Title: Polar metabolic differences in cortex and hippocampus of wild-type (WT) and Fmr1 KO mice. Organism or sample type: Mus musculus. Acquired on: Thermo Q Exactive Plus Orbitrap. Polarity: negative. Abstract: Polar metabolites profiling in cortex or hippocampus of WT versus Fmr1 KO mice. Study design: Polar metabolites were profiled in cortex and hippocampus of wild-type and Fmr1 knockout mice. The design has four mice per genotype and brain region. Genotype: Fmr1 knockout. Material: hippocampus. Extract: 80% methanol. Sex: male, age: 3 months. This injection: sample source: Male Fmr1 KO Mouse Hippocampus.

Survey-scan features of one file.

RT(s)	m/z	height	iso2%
12	102.055	6.4e5	-
14	93.033	1.4e6	-
14	132.056	4.5e5	-
15	106.040	1.6e6	-
17	89.023	1.4e6	-
17	107.035	6.2e5	-
20	166.053	8.5e5	-
20	83.024	3.9e5	-
21	132.056	5.0e5	-
21	107.035	4.9e5	-
23	116.927	5.2e5	-
25	112.050	4.1e5	-
27	166.053	8.5e5	-
30	76.969	5.1e5	-
46	83.024	8.0e5	-
46	145.051	4.7e5	-
46	91.029	3.9e5	-
47	107.035	1.1e6	-
49	106.040	3.3e6	-
49	109.039	5.7e5	-
49	112.050	3.6e5	-
52	89.023	1.4e6	-
52	102.055	7.0e5	-
53	166.053	8.9e5	-
61	107.035	9.2e5	-
63	109.039	4.1e5	-
72	112.050	5.1e5	-
80	83.024	7.2e5	-
80	109.039	6.1e5	-
80	145.051	5.3e5	-
81	132.056	6.7e5	-
85	834.531	7.6e6	18
85	806.547	3.8e6	15
85	822.542	2.0e6	17
85	473.283	1.7e6	6
85	857.520	1.7e6	16
85	883.536	1.4e6	-
85	778.516	4.1e5	-
85	92.727	3.8e5	-
86	416.761	3.0e6	-
86	379.753	6.3e5	-
86	465.304	6.2e5	4
87	885.551	6.0e6	16
87	788.546	2.7e6	13
87	888.625	1.8e6	-
87	393.769	1.5e6	-
87	760.515	1.2e6	14
87	786.530	1.2e6	-
87	810.530	9.5e5	26
87	392.761	6.7e5	-
87	862.610	5.5e5	-
87	404.761	3.9e5	-
87	904.620	3.8e5	-
87	838.563	3.7e5	16
87	850.574	3.5e5	-
87	421.227	6.6e5	-
88	107.035	1.1e6	-
88	91.029	3.8e5	-
88	339.200	2.4e6	4
90	890.639	7.3e5	-
90	374.245	2.2e6	3
91	771.932	6.8e6	-
91	770.925	8.5e5	-
91	734.914	7.6e5	-
91	785.949	5.1e5	-
91	482.255	1.1e6	-
93	938.485	2.1e6	-
93	906.636	5.7e5	20
93	325.184	4.6e6	-
94	878.605	1.1e6	22
94	283.264	1.3e7	-
95	101.944	3.8e6	-
95	101.942	1.2e6	-
95	293.180	1.1e6	6
96	309.174	5.8e5	-
97	917.481	7.4e7	-
97	931.496	6.4e6	-
97	916.473	3.9e6	-
97	102.000	3.6e6	-
97	284.268	2.7e6	-
97	101.998	1.1e6	-
97	326.188	8.9e5	-
97	281.249	8.8e5	-
97	102.111	8.1e5	-
97	903.464	4.7e5	-
97	918.057	4.4e5	-
97	257.240	3.6e5	-
97	924.486	3.5e5	-
97	265.148	2.0e7	-
97	311.169	6.6e6	-
97	297.153	3.3e6	5
97	611.317	1.3e6	-
97	303.233	1.0e6	-
98	255.233	2.5e7	-
98	930.487	5.2e5	-
99	267.144	8.2e5	-
99	279.127	3.6e5	17
99	269.249	3.6e5	-
100	266.151	2.5e6	4
100	599.321	1.9e6	-
100	93.033	1.3e6	-
100	736.357	6.5e5	-
101	256.236	4.2e6	-
101	227.201	1.3e6	-
101	248.080	4.8e5	-
101	925.477	4.2e5	-
101	281.143	3.4e5	-
103	205.159	1.1e6	-
103	209.085	6.6e5	-
103	600.324	5.8e5	-
103	241.217	5.6e5	-
103	253.217	3.5e5	-
104	199.170	4.5e6	-
104	252.073	1.1e6	8
104	568.268	6.0e5	7
104	620.293	4.6e5	-
104	236.096	8.9e5	6
105	269.139	5.4e5	-
107	619.289	1.3e6	-
107	185.154	6.4e5	-
107	571.290	4.6e5	8
108	171.138	1.4e6	-
108	731.697	1.4e6	-
108	556.326	4.3e5	5
110	722.353	7.1e6	-
110	188.111	8.8e5	-
110	236.078	7.3e5	11
110	80.300	4.0e5	-
110	80.263	3.4e5	-
110	253.145	3.4e5	-
111	157.122	2.9e7	-
115	143.107	2.0e6	-
118	163.075	9.6e5	-
120	242.176	1.9e6	-
120	107.035	1.5e6	-
120	83.024	1.0e6	-
120	145.051	6.2e5	-
120	91.029	4.4e5	-
120	134.035	3.8e5	-
120	148.051	3.8e5	-
120	120.056	3.5e5	-
120	514.285	2.7e6	3
120	635.542	4.0e5	-
120	635.291	3.6e5	-
121	707.678	4.2e6	-
121	254.698	6.5e5	-
121	717.021	4.9e5	-
122	625.040	4.6e6	-
122	624.789	3.6e6	-
122	632.047	1.1e6	-
122	631.797	9.3e5	-
122	699.006	5.4e5	-
123	708.350	8.0e7	-
123	717.693	1.1e7	-
123	78.744	4.3e6	-
123	78.707	4.1e6	-
123	78.781	2.9e6	-
123	819.385	2.8e6	-
123	285.126	2.0e6	-
123	78.818	1.3e6	-
123	78.743	1.2e6	-
123	78.705	1.2e6	-
123	129.091	1.2e6	-
123	833.388	8.5e5	-
123	78.780	8.4e5	-
123	79.782	6.1e5	-
123	614.034	6.0e5	-
123	708.619	6.0e5	-
123	713.022	4.8e5	-
123	708.749	4.7e5	-
123	171.102	4.5e5	-
123	79.819	3.9e5	-
123	407.280	3.7e5	-
123	708.634	3.6e5	-
123	614.537	1.1e7	-
123	604.035	1.1e7	-
123	603.785	9.1e6	-
123	614.287	8.8e6	-
123	615.039	3.9e6	-
123	621.545	2.1e6	-
123	621.294	1.9e6	-
123	610.792	1.5e6	-
123	549.648	5.7e5	-
123	603.532	5.4e5	-
123	290.088	5.4e5	-
123	581.184	4.9e5	6
123	613.783	4.7e5	-
123	549.447	4.3e5	-
123	637.972	3.8e5	-
124	805.382	2.8e6	-
124	611.043	1.9e6	-
124	115.075	9.7e5	-
124	188.951	8.2e5	-
124	185.027	7.5e5	-
124	727.037	6.8e5	-
124	549.848	5.7e5	-
124	190.948	5.7e5	-
124	829.063	5.6e5	-
124	309.101	5.5e5	-
124	165.055	5.2e5	-
